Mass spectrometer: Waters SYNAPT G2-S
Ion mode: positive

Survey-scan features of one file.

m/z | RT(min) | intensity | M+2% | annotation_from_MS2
251.136 | 1.45 | 5.3e3 | - |
261.098 | 1.45 | 5.0e3 | - |
187.058 | 1.45 | 3.6e3 | - |
189.043 | 1.45 | 2.4e3 | - |
139.004 | 1.45 | 2.3e3 | - |
182.068 | 1.51 | 1.5e4 | - |
166.050 | 1.51 | 1.4e4 | - |
203.082 | 1.51 | 1.3e4 | - |
260.149 | 1.51 | 1.0e4 | - |
221.092 | 1.51 | 7.8e3 | - |
184.060 | 1.51 | 7.7e3 | - |
218.139 | 1.51 | 7.0e3 | - |
239.100 | 1.51 | 6.5e3 | - |
175.087 | 1.51 | 6.2e3 | - |
311.073 | 1.51 | 4.7e3 | - |
148.040 | 1.51 | 4.1e3 | - |
130.065 | 1.51 | 3.8e3 | - |
157.077 | 1.51 | 3.2e3 | - |
158.061 | 1.51 | 2.6e3 | - |
257.113 | 1.57 | 9.7e3 | - |
110.061 | 1.57 | 9.3e3 | - |
169.061 | 1.57 | 4.9e3 | - |
155.082 | 1.57 | 3.0e3 | - |
167.057 | 1.64 | 2.2e5 | - |
124.051 | 1.64 | 2.6e4 | - |
262.165 | 1.64 | 1.8e4 | - |
150.092 | 1.64 | 1.1e4 | - |
249.085 | 1.64 | 6.7e3 | - |
139.051 | 1.64 | 5.7e3 | - |
155.056 | 1.64 | 5.6e3 | - |
303.095 | 1.70 | 2.3e4 | - |
223.106 | 1.70 | 6.9e3 | - |
182.080 | 1.70 | 6.8e3 | - |
245.063 | 1.70 | 5.5e3 | - |
160.097 | 1.70 | 5.3e3 | - |
227.103 | 1.70 | 5.1e3 | - |
183.065 | 1.70 | 3.9e3 | - |
327.069 | 1.78 | 1.9e5 | - |
120.081 | 1.78 | 9.8e4 | - | C8H10N+
186.092 | 1.78 | 5.7e4 | - |
302.160 | 1.78 | 5.1e4 | - |
174.092 | 1.78 | 4.8e4 | - |
129.055 | 1.78 | 3.5e4 | - |
283.075 | 1.78 | 1.9e4 | - |
266.048 | 1.78 | 1.5e4 | - |
103.055 | 1.78 | 1.1e4 | - |
203.118 | 1.78 | 1.0e4 | - |
417.099 | 1.78 | 1.0e4 | - |
231.084 | 1.78 | 9.8e3 | - |
184.097 | 1.78 | 9.0e3 | - |
160.076 | 1.78 | 8.7e3 | - |
353.084 | 1.78 | 7.4e3 | - |
118.087 | 1.78 | 7.0e3 | - |
279.134 | 1.78 | 6.5e3 | - |
165.066 | 1.78 | 5.6e3 | - |
169.098 | 1.78 | 5.3e3 | - |
217.104 | 1.78 | 4.9e3 | - |
325.053 | 1.78 | 4.5e3 | - |
349.050 | 1.78 | 4.0e3 | - |
127.040 | 1.78 | 3.5e3 | - |
132.066 | 1.78 | 3.0e3 | - |
288.143 | 1.78 | 2.6e3 | - |
138.092 | 1.78 | 2.6e3 | - |
124.076 | 1.78 | 2.3e3 | - |
224.091 | 1.78 | 2.3e3 | - |
180.088 | 1.84 | 1.3e5 | - |
367.063 | 1.84 | 6.8e4 | - |
290.160 | 1.84 | 4.5e4 | - |
199.022 | 1.84 | 1.7e4 | - |
171.064 | 1.84 | 1.5e4 | - |
240.123 | 1.84 | 1.0e4 | - |
132.045 | 1.84 | 9.1e3 | - |
163.060 | 1.84 | 7.8e3 | - |
378.079 | 1.84 | 6.5e3 | - |
183.077 | 1.84 | 5.8e3 | - |
269.112 | 1.84 | 5.8e3 | - |
311.072 | 1.84 | 5.8e3 | - |
213.074 | 1.84 | 5.7e3 | - |
164.108 | 1.84 | 4.5e3 | - |
229.118 | 1.84 | 4.4e3 | - |
194.117 | 1.84 | 4.0e3 | - |
169.050 | 1.84 | 3.3e3 | - |
208.097 | 1.84 | 3.3e3 | - |
273.059 | 1.84 | 3.2e3 | - |
212.091 | 1.84 | 3.2e3 | - |
222.076 | 1.84 | 2.8e3 | - |
234.077 | 1.84 | 2.5e3 | - |
207.111 | 1.92 | 1.2e5 | - |
275.110 | 1.92 | 1.1e5 | - |
121.029 | 1.92 | 9.9e4 | - |
197.067 | 1.92 | 8.3e4 | - |
126.092 | 1.92 | 7.5e4 | - |
348.069 | 1.92 | 3.3e4 | - |
218.043 | 1.92 | 3.1e4 | - |
201.124 | 1.92 | 1.8e4 | - |
148.113 | 1.92 | 1.8e4 | - |
213.124 | 1.92 | 1.7e4 | - |
134.061 | 1.92 | 1.0e4 | - |
277.117 | 1.92 | 9.4e3 | - |
196.061 | 1.92 | 9.3e3 | - |
139.039 | 1.92 | 8.0e3 | - |
237.124 | 1.92 | 7.7e3 | - |
255.084 | 1.92 | 7.6e3 | - |
255.134 | 1.92 | 7.4e3 | - |
195.113 | 1.92 | 6.6e3 | - |
111.044 | 1.92 | 5.6e3 | - |
248.132 | 1.92 | 5.4e3 | - |
151.087 | 1.92 | 3.8e3 | - |
229.069 | 1.92 | 3.8e3 | - |
326.160 | 1.92 | 3.3e3 | - |
116.071 | 1.92 | 3.0e3 | - |
198.113 | 1.92 | 2.6e3 | - |
156.077 | 1.92 | 2.5e3 | - |
155.070 | 1.92 | 2.3e3 | - |
299.109 | 1.92 | 2.3e3 | - |
183.114 | 1.92 | 2.2e3 | - |
215.140 | 1.92 | 2.2e3 | - |
188.071 | 1.98 | 5.0e5 | - |
181.072 | 1.98 | 4.4e5 | - | Theobromine, C7H8N4O2 [M+H]+
146.061 | 1.98 | 2.2e5 | - |
211.058 | 1.98 | 1.6e5 | - |
144.081 | 1.98 | 6.5e4 | - |
151.039 | 1.98 | 6.4e4 | - |
118.066 | 1.98 | 5.9e4 | - |
205.097 | 1.98 | 5.0e4 | - |
423.089 | 1.98 | 1.6e4 | - |
143.073 | 1.98 | 1.4e4 | - |
350.084 | 1.98 | 1.2e4 | - |
132.081 | 1.98 | 1.2e4 | - |
302.196 | 1.98 | 1.1e4 | - |
123.045 | 1.98 | 8.0e3 | - |
115.055 | 1.98 | 7.1e3 | - |
245.099 | 1.98 | 7.1e3 | - |
196.097 | 1.98 | 7.0e3 | - |
152.071 | 1.98 | 7.0e3 | - |
243.083 | 1.98 | 6.5e3 | - |
339.069 | 1.98 | 6.2e3 | - |
253.117 | 1.98 | 5.7e3 | - |
258.077 | 1.98 | 5.5e3 | - |
209.128 | 1.98 | 5.2e3 | - |
362.084 | 1.98 | 5.1e3 | - |
174.054 | 1.98 | 4.6e3 | - |
150.056 | 1.98 | 4.6e3 | - |
207.065 | 1.98 | 4.3e3 | - |
289.125 | 1.98 | 4.2e3 | - |
453.099 | 1.98 | 3.3e3 | - |
326.086 | 1.98 | 3.3e3 | - |
167.071 | 1.98 | 2.9e3 | - |
238.107 | 1.98 | 2.6e3 | - |
251.102 | 1.98 | 2.6e3 | - |
108.045 | 1.98 | 2.4e3 | - |
163.076 | 1.98 | 2.2e3 | - |
162.055 | 2.04 | 6.1e4 | - |
352.102 | 2.04 | 3.4e4 | - |
120.045 | 2.04 | 2.8e4 | - |
392.095 | 2.04 | 2.6e4 | - |
194.081 | 2.04 | 1.7e4 | - |
153.055 | 2.04 | 1.7e4 | - |
166.087 | 2.04 | 1.4e4 | - |
176.071 | 2.04 | 1.2e4 | - |
235.108 | 2.04 | 1.1e4 | - |
339.091 | 2.04 | 1.0e4 | - |
163.039 | 2.04 | 8.0e3 | - |
409.110 | 2.04 | 7.8e3 | - |
360.069 | 2.04 | 6.8e3 | - |
227.126 | 2.04 | 5.9e3 | - |
241.105 | 2.04 | 5.7e3 | - |
221.127 | 2.04 | 5.2e3 | - |
210.113 | 2.04 | 5.2e3 | - |
161.060 | 2.04 | 5.0e3 | - |
190.086 | 2.04 | 4.6e3 | - |
252.085 | 2.04 | 4.2e3 | - |
193.086 | 2.04 | 4.0e3 | - |
281.149 | 2.04 | 3.8e3 | - |
215.089 | 2.04 | 3.8e3 | - |
236.092 | 2.04 | 3.3e3 | - |
211.108 | 2.04 | 3.1e3 | - |
185.081 | 2.04 | 3.0e3 | - |
240.085 | 2.04 | 2.9e3 | - |
295.129 | 2.12 | 4.9e4 | - |
393.079 | 2.12 | 2.3e4 | - |
133.065 | 2.12 | 1.4e4 | - |
147.044 | 2.12 | 1.1e4 | - |
411.127 | 2.12 | 7.1e3 | - |
195.065 | 2.12 | 6.0e3 | - |
261.124 | 2.12 | 5.9e3 | - |
327.141 | 2.12 | 5.0e3 | - |
133.086 | 2.12 | 4.8e3 | - |
403.158 | 2.12 | 4.6e3 | - |
149.060 | 2.12 | 4.6e3 | - |
429.209 | 2.12 | 4.5e3 | - |
325.125 | 2.12 | 4.1e3 | - |
341.085 | 2.12 | 3.9e3 | - |
154.086 | 2.12 | 3.7e3 | - |
193.050 | 2.12 | 3.5e3 | - |
119.050 | 2.12 | 3.4e3 | - |
380.096 | 2.12 | 3.4e3 | - |
381.115 | 2.12 | 2.9e3 | - |
293.113 | 2.12 | 2.7e3 | - |
441.172 | 2.12 | 2.6e3 | - |
105.070 | 2.12 | 2.5e3 | - |
195.088 | 2.18 | 5.3e5 | - |
395.094 | 2.18 | 9.8e4 | - |
340.175 | 2.18 | 7.2e4 | - |
197.129 | 2.18 | 5.6e4 | - |
381.079 | 2.18 | 3.1e4 | - |
192.066 | 2.18 | 2.4e4 | - |
219.063 | 2.18 | 2.4e4 | - |
137.060 | 2.18 | 1.2e4 | - |
179.070 | 2.18 | 1.2e4 | - |
425.105 | 2.18 | 7.0e3 | - |
401.141 | 2.18 | 7.0e3 | - |
192.104 | 2.18 | 5.7e3 | - |
254.100 | 2.18 | 5.3e3 | - |
257.100 | 2.18 | 4.9e3 | - |
276.085 | 2.18 | 4.8e3 | - |
411.068 | 2.18 | 4.8e3 | - |
165.055 | 2.18 | 4.7e3 | - |
263.102 | 2.18 | 4.4e3 | - |
251.090 | 2.18 | 4.3e3 | - |
205.048 | 2.18 | 4.0e3 | - |
393.114 | 2.18 | 3.9e3 | - |
133.101 | 2.18 | 3.5e3 | - |
443.187 | 2.18 | 2.6e3 | - |
394.112 | 2.18 | 2.5e3 | - |
287.100 | 2.26 | 1.8e6 | - | C13H16N2O4 [M+Na]+
180.066 | 2.26 | 3.7e4 | - |
243.134 | 2.26 | 1.7e4 | - |
300.180 | 2.26 | 6.8e3 | - |
231.113 | 2.26 | 6.7e3 | - |
379.099 | 2.26 | 6.5e3 | - |
225.072 | 2.26 | 6.0e3 | - |
272.093 | 2.26 | 2.3e3 | - |
443.152 | 2.26 | 2.2e3 | - |
130.051 | 2.32 | 6.8e5 | - |
265.118 | 2.32 | 4.1e5 | - | C13H16N2O4 [M+H]+
118.066 | 2.32 | 3.2e5 | - |
248.092 | 2.32 | 1.2e5 | - |
136.076 | 2.32 | 9.4e4 | - |
129.066 | 2.32 | 8.5e4 | - |
247.108 | 2.32 | 6.8e4 | - |
147.077 | 2.32 | 4.4e4 | - |
177.055 | 2.32 | 4.0e4 | - |
219.113 | 2.32 | 2.2e4 | - |
145.029 | 2.32 | 2.1e4 | - |
123.045 | 2.32 | 2.0e4 | - |
220.097 | 2.32 | 1.6e4 | - |
267.121 | 2.32 | 7.6e3 | - |
453.209 | 2.32 | 6.2e3 | - |
117.034 | 2.32 | 5.8e3 | - |
186.055 | 2.32 | 4.1e3 | - |
395.131 | 2.40 | 1.5e4 | - |
391.098 | 2.40 | 1.2e4 | - |
181.097 | 2.40 | 7.9e3 | - |
274.069 | 2.40 | 5.6e3 | - |
332.076 | 2.40 | 5.3e3 | - |
164.071 | 2.40 | 5.0e3 | - |
224.030 | 2.40 | 4.7e3 | - |
218.013 | 2.40 | 2.9e3 | - |
315.139 | 2.40 | 2.9e3 | - |
319.127 | 2.40 | 2.3e3 | - |
283.115 | 2.46 | 8.5e4 | - |
302.196 | 2.46 | 4.0e4 | - |
204.063 | 2.46 | 2.9e4 | - |
427.192 | 2.46 | 1.7e4 | - |
316.211 | 2.46 | 1.0e4 | - |
350.086 | 2.46 | 9.9e3 | - |
425.177 | 2.46 | 9.4e3 | - |
107.050 | 2.46 | 8.8e3 | - |
223.144 | 2.46 | 7.5e3 | - |
285.130 | 2.46 | 6.5e3 | - |
243.121 | 2.46 | 4.9e3 | - |
191.002 | 2.46 | 3.1e3 | - |
182.081 | 2.46 | 2.7e3 | - |
194.081 | 2.52 | 2.9e4 | - |
269.135 | 2.52 | 7.2e3 | - |
239.089 | 2.52 | 5.6e3 | - |
149.024 | 2.52 | 4.2e3 | - |
177.091 | 2.52 | 3.1e3 | - |
345.150 | 2.52 | 2.4e3 | - |
225.110 | 2.60 | 3.3e5 | - |
135.045 | 2.60 | 1.3e5 | - |
380.133 | 2.60 | 1.1e5 | 3 | C18H22NO8+
369.152 | 2.60 | 2.9e4 | - |
402.115 | 2.60 | 2.7e4 | - |
149.097 | 2.60 | 1.1e4 | - |
146.060 | 2.60 | 1.1e4 | - |
328.211 | 2.60 | 8.8e3 | - |
247.093 | 2.60 | 8.0e3 | - |
260.185 | 2.60 | 7.7e3 | - |
153.055 | 2.60 | 4.6e3 | - |
249.110 | 2.60 | 4.4e3 | - |
277.154 | 2.60 | 4.1e3 | - |
167.107 | 2.60 | 3.8e3 | - |
107.086 | 2.60 | 3.0e3 | - |
442.107 | 2.60 | 2.9e3 | - |
121.102 | 2.60 | 2.5e3 | - |
374.084 | 2.66 | 5.8e4 | - |
211.144 | 2.66 | 5.2e4 | - | C11H19N2O2+
241.105 | 2.66 | 2.6e4 | - |
130.066 | 2.66 | 1.7e4 | - |
351.093 | 2.66 | 5.8e3 | - |
387.126 | 2.66 | 4.9e3 | - |
170.060 | 2.66 | 3.7e3 | - |
439.157 | 2.66 | 2.9e3 | - |
420.125 | 2.74 | 3.1e4 | - |
237.074 | 2.74 | 2.9e4 | - |
199.021 | 2.74 | 1.9e4 | - |
451.192 | 2.74 | 1.3e4 | - |
235.169 | 2.74 | 1.1e4 | - |
204.102 | 2.74 | 7.3e3 | - |
362.123 | 2.74 | 6.5e3 | - |
177.128 | 2.74 | 3.7e3 | - |
251.126 | 2.74 | 3.0e3 | - |
264.123 | 2.74 | 2.5e3 | - |
359.130 | 2.74 | 2.3e3 | - |
398.144 | 2.80 | 6.0e4 | - | C18H24NO9+
121.029 | 2.80 | 5.7e4 | - |
222.113 | 2.80 | 3.3e4 | - | C12H16NO3+
109.065 | 2.80 | 9.8e3 | - |
383.131 | 2.80 | 8.8e3 | - |
151.076 | 2.80 | 4.2e3 | - |
344.207 | 2.88 | 2.3e4 | - |
137.060 | 2.88 | 1.5e4 | - |
423.126 | 2.88 | 1.1e4 | - |
167.071 | 2.88 | 1.0e4 | - |
221.079 | 2.88 | 6.7e3 | - |
179.071 | 2.88 | 5.7e3 | - |
207.101 | 2.88 | 5.2e3 | - |
249.074 | 2.88 | 4.8e3 | - |
398.113 | 2.88 | 3.1e3 | - |
163.076 | 2.88 | 2.7e3 | - |
279.131 | 2.94 | 7.7e4 | - |
208.095 | 2.94 | 3.7e4 | - |
130.050 | 2.94 | 7.3e3 | - |
407.094 | 2.94 | 5.9e3 | - |
307.115 | 2.94 | 4.4e3 | - |
316.212 | 2.94 | 3.7e3 | - |
227.125 | 2.94 | 3.5e3 | - |
147.079 | 2.94 | 2.5e3 | - |
239.089 | 3.00 | 2.1e4 | - |
399.126 | 3.00 | 7.5e3 | - |
149.060 | 3.00 | 3.6e3 | - |
207.065 | 3.00 | 3.6e3 | - |
327.105 | 3.00 | 3.1e3 | - |
383.166 | 3.00 | 2.2e3 | - |
330.228 | 3.08 | 2.8e4 | - |
209.079 | 3.08 | 4.4e3 | - |
265.105 | 3.08 | 3.3e3 | - |
311.183 | 3.08 | 3.2e3 | - |
123.081 | 3.08 | 3.0e3 | - |
407.131 | 3.08 | 2.2e3 | - |
191.071 | 3.14 | 6.4e3 | - | C11H11O3+
345.151 | 3.14 | 4.6e3 | - |
225.110 | 3.14 | 4.6e3 | - |
365.120 | 3.14 | 4.3e3 | - |
231.101 | 3.14 | 3.9e3 | - |
209.115 | 3.14 | 3.7e3 | - |
177.092 | 3.14 | 3.3e3 | - |
230.079 | 3.14 | 3.3e3 | - |
387.162 | 3.22 | 4.9e4 | - |
463.157 | 3.22 | 1.2e4 | - |
311.147 | 3.22 | 8.3e3 | - |
260.090 | 3.22 | 6.9e3 | - |
293.137 | 3.22 | 6.2e3 | - |
272.185 | 3.22 | 5.3e3 | - |
269.150 | 3.22 | 5.2e3 | - |
120.081 | 3.22 | 4.6e3 | - |
449.177 | 3.22 | 4.2e3 | - |
247.132 | 3.22 | 3.7e3 | - |
427.157 | 3.22 | 3.5e3 | - |
229.120 | 3.22 | 2.9e3 | - |
406.147 | 3.27 | 8.8e4 | - |
119.050 | 3.27 | 1.4e4 | - |
483.146 | 3.27 | 9.0e3 | - |
130.066 | 3.27 | 3.9e3 | - |
462.232 | 3.27 | 3.4e3 | - |
188.071 | 3.27 | 3.4e3 | - |
309.131 | 3.27 | 2.9e3 | - |
346.222 | 3.35 | 5.3e4 | - |
423.161 | 3.35 | 3.5e3 | - |
287.146 | 3.35 | 2.1e3 | - |
409.182 | 3.41 | 4.9e3 | - |
429.113 | 3.41 | 3.7e3 | - |
411.198 | 3.47 | 9.0e3 | - |
332.243 | 3.47 | 8.7e3 | - |
284.185 | 3.47 | 8.6e3 | - |
129.067 | 3.47 | 2.4e3 | - |
347.074 | 3.47 | 2.3e3 | - |
147.078 | 3.47 | 2.3e3 | - |
385.146 | 3.55 | 5.4e4 | - |
344.242 | 3.55 | 1.4e4 | - |
225.110 | 3.55 | 1.1e4 | - |
209.115 | 3.55 | 1.1e4 | - |
302.195 | 3.55 | 7.1e3 | - |
149.060 | 3.55 | 5.7e3 | - |
223.094 | 3.55 | 5.2e3 | - |
387.159 | 3.55 | 4.8e3 | - |
199.022 | 3.55 | 4.4e3 | - |
130.050 | 3.55 | 4.2e3 | - |
